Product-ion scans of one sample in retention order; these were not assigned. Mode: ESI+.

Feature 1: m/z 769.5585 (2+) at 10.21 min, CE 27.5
strong (> 50 %): 184.074. medium (10–50 %): 146.982. weak (≤ 10 %): 125.000, 185.077, 564.509, 586.493, 597.486, 710.483, 721.478, 780.552.

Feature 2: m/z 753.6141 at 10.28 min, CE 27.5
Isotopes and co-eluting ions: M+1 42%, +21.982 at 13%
strong (> 50 %): 184.074. weak (≤ 10 %): 86.097.

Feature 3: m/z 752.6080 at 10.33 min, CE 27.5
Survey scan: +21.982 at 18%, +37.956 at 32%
strong (> 50 %): 184.074. weak (≤ 10 %): 86.097.

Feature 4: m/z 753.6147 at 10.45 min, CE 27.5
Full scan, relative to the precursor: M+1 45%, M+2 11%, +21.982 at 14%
strong (> 50 %): 184.074. weak (≤ 10 %): 86.097.

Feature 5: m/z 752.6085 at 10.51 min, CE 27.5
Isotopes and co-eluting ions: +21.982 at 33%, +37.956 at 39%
strong (> 50 %): 184.074. weak (≤ 10 %): 86.097.

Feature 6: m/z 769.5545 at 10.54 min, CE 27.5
strong (> 50 %): 184.074. medium (10–50 %): 185.077. weak (≤ 10 %): 86.097, 125.000, 146.982, 186.078.

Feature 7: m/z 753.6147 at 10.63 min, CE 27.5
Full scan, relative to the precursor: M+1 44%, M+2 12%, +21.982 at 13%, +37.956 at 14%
strong (> 50 %): 184.074. weak (≤ 10 %): 86.097.

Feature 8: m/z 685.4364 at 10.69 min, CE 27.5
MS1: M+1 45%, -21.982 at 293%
strong (> 50 %): 685.437. weak (≤ 10 %): 685.314, 685.339, 685.560.

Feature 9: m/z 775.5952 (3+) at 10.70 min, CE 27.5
strong (> 50 %): 592.530, 716.523. medium (10–50 %): 184.074, 570.548, 775.596. weak (≤ 10 %): 185.077, 186.078, 207.040, 285.010, 299.062, 355.070, 356.071, 359.029, 360.029, 474.298.

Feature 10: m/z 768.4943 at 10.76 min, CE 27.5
strong (> 50 %): 184.073. weak (≤ 10 %): 86.097, 125.000.

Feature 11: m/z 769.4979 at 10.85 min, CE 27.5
strong (> 50 %): 184.074. medium (10–50 %): 185.077. weak (≤ 10 %): 86.097, 769.495.

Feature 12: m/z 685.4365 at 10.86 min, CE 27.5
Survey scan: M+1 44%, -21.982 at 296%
strong (> 50 %): 685.437. weak (≤ 10 %): 685.315, 685.340, 685.561.

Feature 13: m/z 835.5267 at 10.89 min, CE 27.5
strong (> 50 %): 184.074. medium (10–50 %): 185.077. weak (≤ 10 %): 86.097, 125.000, 173.079, 748.495.

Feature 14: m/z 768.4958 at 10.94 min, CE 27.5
strong (> 50 %): 184.073. weak (≤ 10 %): 86.097.

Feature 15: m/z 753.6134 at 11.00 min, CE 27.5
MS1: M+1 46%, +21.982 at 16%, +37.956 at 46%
strong (> 50 %): 184.074. weak (≤ 10 %): 86.097.

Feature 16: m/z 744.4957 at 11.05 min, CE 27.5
strong (> 50 %): 184.074. weak (≤ 10 %): 86.097.

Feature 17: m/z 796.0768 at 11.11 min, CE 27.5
strong (> 50 %): 184.074. medium (10–50 %): 86.097, 146.982. weak (≤ 10 %): 125.000, 185.077, 207.040, 577.520, 599.502, 600.505, 603.536, 625.517, 626.521.

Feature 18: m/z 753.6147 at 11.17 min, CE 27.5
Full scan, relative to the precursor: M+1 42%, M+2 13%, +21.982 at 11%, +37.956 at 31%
strong (> 50 %): 184.074. weak (≤ 10 %): 86.097.

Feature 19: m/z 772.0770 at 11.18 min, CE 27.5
strong (> 50 %): 184.074. medium (10–50 %): 185.077. weak (≤ 10 %): 86.097, 125.000, 146.982.

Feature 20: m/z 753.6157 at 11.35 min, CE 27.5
strong (> 50 %): 184.074. medium (10–50 %): 86.097, 146.982, 570.523, 694.516. weak (≤ 10 %): 363.290, 364.293.

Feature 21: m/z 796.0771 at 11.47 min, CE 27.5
strong (> 50 %): 184.074. medium (10–50 %): 86.097, 146.982. weak (≤ 10 %): 81.071, 95.086, 125.000, 185.077, 207.040, 577.520, 599.502, 600.506, 603.536, 625.518, 626.521.

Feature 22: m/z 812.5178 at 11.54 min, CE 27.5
strong (> 50 %): 184.074. medium (10–50 %): 812.518. weak (≤ 10 %): 86.097, 167.980, 185.077, 186.078, 463.223, 528.247.

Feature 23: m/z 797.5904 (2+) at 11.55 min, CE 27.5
strong (> 50 %): 184.074. medium (10–50 %): 146.982, 614.522. weak (≤ 10 %): 125.000, 185.077, 592.539, 603.536, 625.518, 626.521, 738.514, 749.510, 797.592, 808.584.

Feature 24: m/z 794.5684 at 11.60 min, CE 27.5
strong (> 50 %): 184.074. weak (≤ 10 %): 86.097, 95.086, 146.982, 653.551.

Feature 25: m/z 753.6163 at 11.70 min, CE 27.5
strong (> 50 %): 184.074. weak (≤ 10 %): 67.055, 69.071, 81.071, 86.097, 93.070, 95.086, 107.086, 121.102, 146.982, 364.261, 365.265, 389.306, 390.309, 570.523, 694.515.

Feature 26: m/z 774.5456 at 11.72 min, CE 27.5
strong (> 50 %): 184.074. weak (≤ 10 %): 86.097, 120.967, 164.009.

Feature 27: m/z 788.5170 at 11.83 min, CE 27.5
strong (> 50 %): 184.074. medium (10–50 %): 185.077. weak (≤ 10 %): 86.097, 125.000, 186.078, 788.518.

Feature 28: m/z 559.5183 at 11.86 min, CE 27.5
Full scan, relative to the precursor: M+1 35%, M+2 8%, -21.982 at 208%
strong (> 50 %): 559.518. weak (≤ 10 %): 559.428, 559.447, 559.591, 559.609.

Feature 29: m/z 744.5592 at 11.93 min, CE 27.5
strong (> 50 %): 184.074. weak (≤ 10 %): 86.097.

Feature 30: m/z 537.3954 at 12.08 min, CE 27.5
strong (> 50 %): 282.280. medium (10–50 %): 281.296, 299.306. weak (≤ 10 %): 254.248, 310.311, 537.396.

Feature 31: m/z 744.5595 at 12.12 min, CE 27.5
strong (> 50 %): 184.074. weak (≤ 10 %): 86.097.

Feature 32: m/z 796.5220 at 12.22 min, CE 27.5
strong (> 50 %): 184.074. medium (10–50 %): 796.524. weak (≤ 10 %): 86.097, 146.982, 167.980, 185.991, 753.482.

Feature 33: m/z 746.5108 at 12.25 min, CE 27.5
strong (> 50 %): 184.074. weak (≤ 10 %): 86.097, 746.508.

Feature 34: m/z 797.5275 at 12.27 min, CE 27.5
strong (> 50 %): 184.074. medium (10–50 %): 797.527. weak (≤ 10 %): 86.097, 167.980, 185.077, 185.991, 754.485.

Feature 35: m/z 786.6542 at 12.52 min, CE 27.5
strong (> 50 %): 184.074. weak (≤ 10 %): 86.097.

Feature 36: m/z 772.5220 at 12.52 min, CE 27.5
strong (> 50 %): 184.074. weak (≤ 10 %): 86.097, 167.980, 185.077, 772.524.

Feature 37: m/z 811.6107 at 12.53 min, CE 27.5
strong (> 50 %): 184.074. weak (≤ 10 %): 86.097, 125.000.

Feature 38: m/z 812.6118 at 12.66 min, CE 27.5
strong (> 50 %): 184.074. medium (10–50 %): 185.077. weak (≤ 10 %): 86.097, 125.000, 146.982, 629.540.

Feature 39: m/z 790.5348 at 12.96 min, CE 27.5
strong (> 50 %): 184.074. medium (10–50 %): 185.077, 790.535. weak (≤ 10 %): 86.097, 167.980, 186.078, 441.239, 506.263.

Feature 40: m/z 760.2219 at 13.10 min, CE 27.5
strong (> 50 %): 184.074. weak (≤ 10 %): 86.097, 125.000, 185.077, 299.062.

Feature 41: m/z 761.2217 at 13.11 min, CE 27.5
strong (> 50 %): 184.074. medium (10–50 %): 185.077. weak (≤ 10 %): 86.097, 91.058, 125.000, 186.078, 299.062, 300.063.

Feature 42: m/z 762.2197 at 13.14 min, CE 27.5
strong (> 50 %): 184.074. weak (≤ 10 %): 86.097, 91.058, 185.077, 186.078, 299.062, 301.059.

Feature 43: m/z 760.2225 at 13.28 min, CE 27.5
strong (> 50 %): 184.074. weak (≤ 10 %): 86.097, 185.077, 299.062.

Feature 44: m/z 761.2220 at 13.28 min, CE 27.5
strong (> 50 %): 184.074. medium (10–50 %): 185.077. weak (≤ 10 %): 86.097, 91.058, 125.000.

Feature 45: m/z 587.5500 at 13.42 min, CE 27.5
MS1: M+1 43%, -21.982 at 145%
strong (> 50 %): 587.550. weak (≤ 10 %): 96.963.

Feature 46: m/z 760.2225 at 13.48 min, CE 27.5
strong (> 50 %): 184.074. weak (≤ 10 %): 86.097, 185.077.

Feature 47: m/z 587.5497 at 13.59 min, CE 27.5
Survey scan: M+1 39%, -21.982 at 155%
strong (> 50 %): 587.550. weak (≤ 10 %): 587.453, 587.472, 587.628, 587.647.

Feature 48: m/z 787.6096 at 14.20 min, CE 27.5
strong (> 50 %): 184.074. weak (≤ 10 %): 86.097, 185.077.

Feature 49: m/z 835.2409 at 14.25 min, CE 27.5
strong (> 50 %): 652.601. medium (10–50 %): 86.097, 91.058, 146.982, 167.056, 239.095, 299.062, 300.062, 355.070, 356.071, 357.068, 776.593. weak (≤ 10 %): 73.047, 133.105, 209.103, 225.043, 240.095, 301.059.

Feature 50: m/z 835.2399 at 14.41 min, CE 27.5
strong (> 50 %): 652.601. medium (10–50 %): 86.097, 146.982, 776.594. weak (≤ 10 %): 73.048, 91.058, 133.105, 167.056, 239.095, 240.095, 285.010, 299.062, 300.062, 301.059, 355.070, 356.071, 357.068, 612.608.

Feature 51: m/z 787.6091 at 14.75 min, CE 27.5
strong (> 50 %): 184.074. weak (≤ 10 %): 86.097.

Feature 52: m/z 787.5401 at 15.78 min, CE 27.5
strong (> 50 %): 184.074. weak (≤ 10 %): 86.097, 787.539.

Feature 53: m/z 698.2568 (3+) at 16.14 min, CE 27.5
strong (> 50 %): 225.043, 239.095. medium (10–50 %): 149.045, 167.056, 209.103, 221.085, 281.143, 285.101, 295.104, 299.062, 369.123, 425.327, 551.504. weak (≤ 10 %): 313.114, 341.109, 355.071, 355.161, 383.316.

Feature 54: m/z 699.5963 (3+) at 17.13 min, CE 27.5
strong (> 50 %): 216.923, 225.043, 239.095, 429.304. medium (10–50 %): 147.048, 149.045, 167.056, 209.103, 226.043, 226.952, 240.095, 281.143, 285.101, 295.104, 299.062, 300.063, 357.283, 370.123.

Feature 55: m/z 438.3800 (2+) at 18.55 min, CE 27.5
strong (> 50 %): 89.060, 133.086, 239.149. medium (10–50 %): 80.949, 90.977, 96.964, 107.967, 149.117, 151.097, 158.964, 177.113, 216.923, 226.952. weak (≤ 10 %): 71.086, 107.071, 175.955, 195.123, 243.942.

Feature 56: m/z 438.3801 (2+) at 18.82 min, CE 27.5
strong (> 50 %): 89.060, 133.086, 239.149. medium (10–50 %): 80.949, 90.977, 96.962, 107.967, 149.118, 158.964, 177.113, 216.923. weak (≤ 10 %): 71.086, 96.966, 98.919, 107.071, 151.097, 175.955, 228.444.

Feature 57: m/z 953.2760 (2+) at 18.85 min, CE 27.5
strong (> 50 %): 285.010, 299.062, 355.070, 359.029. medium (10–50 %): 167.056, 223.064, 225.043, 239.095, 300.063, 341.109, 345.068, 356.071, 360.029, 371.102, 373.081, 415.128, 419.087, 429.090.

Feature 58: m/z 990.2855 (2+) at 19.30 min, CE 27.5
strong (> 50 %): 299.062, 355.070, 359.029. medium (10–50 %): 167.056, 223.064, 225.043, 285.010, 300.062, 341.109, 345.068, 356.071, 360.029, 415.128, 419.087, 429.090. weak (≤ 10 %): 239.095, 286.010, 373.081.

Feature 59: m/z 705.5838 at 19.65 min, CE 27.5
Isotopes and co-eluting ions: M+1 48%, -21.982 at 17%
strong (> 50 %): 705.584. weak (≤ 10 %): 96.962, 96.965, 453.301.

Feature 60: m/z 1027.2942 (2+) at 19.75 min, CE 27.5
strong (> 50 %): 285.010, 299.062, 355.070, 359.029. medium (10–50 %): 167.056, 223.064, 225.043, 239.095, 300.063, 341.109, 345.068, 356.071, 360.029, 415.128, 419.087, 429.090. weak (≤ 10 %): 357.068, 371.102.

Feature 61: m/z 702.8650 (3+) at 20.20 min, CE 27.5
strong (> 50 %): 226.952. medium (10–50 %): 158.964, 362.927. weak (≤ 10 %): 177.112, 294.939, 430.915.

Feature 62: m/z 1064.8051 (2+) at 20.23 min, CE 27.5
strong (> 50 %): 285.010, 299.062, 355.070, 359.029. medium (10–50 %): 167.056, 223.064, 225.043, 239.095, 286.010, 300.063, 341.109, 345.068, 356.071, 357.068, 360.029, 415.128, 419.087, 429.090.

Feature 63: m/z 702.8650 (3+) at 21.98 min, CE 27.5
strong (> 50 %): 226.952. medium (10–50 %): 158.964, 362.927. weak (≤ 10 %): 294.940, 430.915.

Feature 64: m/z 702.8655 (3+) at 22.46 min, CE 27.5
strong (> 50 %): 226.952. medium (10–50 %): 158.965, 362.927. weak (≤ 10 %): 177.113, 294.939.

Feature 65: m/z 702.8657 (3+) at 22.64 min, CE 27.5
strong (> 50 %): 226.952. medium (10–50 %): 158.965, 362.927. weak (≤ 10 %): 177.113, 294.940, 430.916.

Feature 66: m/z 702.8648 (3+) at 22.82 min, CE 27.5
strong (> 50 %): 226.952. medium (10–50 %): 158.964, 362.927. weak (≤ 10 %): 177.112, 294.939, 430.916.

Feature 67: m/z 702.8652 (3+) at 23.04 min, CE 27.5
strong (> 50 %): 226.952. medium (10–50 %): 158.964, 362.927. weak (≤ 10 %): 177.112, 294.940, 430.915.

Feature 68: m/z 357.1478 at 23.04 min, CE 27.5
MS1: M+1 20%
strong (> 50 %): 357.148. weak (≤ 10 %): 57.071, 62.983, 81.071, 83.086, 90.977, 91.058, 95.086, 96.963, 96.966, 109.102, 111.045, 129.055, 133.105, 147.065, 173.079, 220.935, 224.848.

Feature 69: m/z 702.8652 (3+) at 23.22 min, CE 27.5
strong (> 50 %): 226.952. medium (10–50 %): 158.965, 362.927. weak (≤ 10 %): 177.112, 294.940, 430.915.

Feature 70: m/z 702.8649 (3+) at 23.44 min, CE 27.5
strong (> 50 %): 226.952. medium (10–50 %): 158.965, 362.927. weak (≤ 10 %): 177.112, 294.939, 430.916.

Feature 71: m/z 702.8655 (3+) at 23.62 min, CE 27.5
strong (> 50 %): 226.952. medium (10–50 %): 158.964, 362.927. weak (≤ 10 %): 294.940, 430.916.

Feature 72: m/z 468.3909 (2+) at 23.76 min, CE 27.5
strong (> 50 %): 89.060, 133.086. medium (10–50 %): 66.356, 80.949, 85.102, 107.071, 128.954, 149.118, 177.112, 216.923, 283.175. weak (≤ 10 %): 66.354, 71.086, 90.977, 96.965, 195.123, 206.894, 239.149.

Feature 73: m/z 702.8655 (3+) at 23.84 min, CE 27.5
strong (> 50 %): 226.952. medium (10–50 %): 158.964, 362.927. weak (≤ 10 %): 177.113, 294.940, 430.915.

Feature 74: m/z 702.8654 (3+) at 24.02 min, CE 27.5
strong (> 50 %): 226.952. medium (10–50 %): 158.965, 362.927. weak (≤ 10 %): 177.112, 294.940, 430.915.

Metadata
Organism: Homo sapiens
Mass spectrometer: Thermo Q Exactive Orbitrap
Study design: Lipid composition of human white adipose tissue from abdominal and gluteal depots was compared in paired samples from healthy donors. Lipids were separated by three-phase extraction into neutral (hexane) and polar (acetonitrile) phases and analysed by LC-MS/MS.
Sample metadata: material: adipose tissue; clinical group: healthy; extract: acetonitrile phase (polar lipids); extraction phase: ACN; chromatography: Reversed phase; Thermo Accucore C18 (150 x 2.1mm,2.6um)
Title: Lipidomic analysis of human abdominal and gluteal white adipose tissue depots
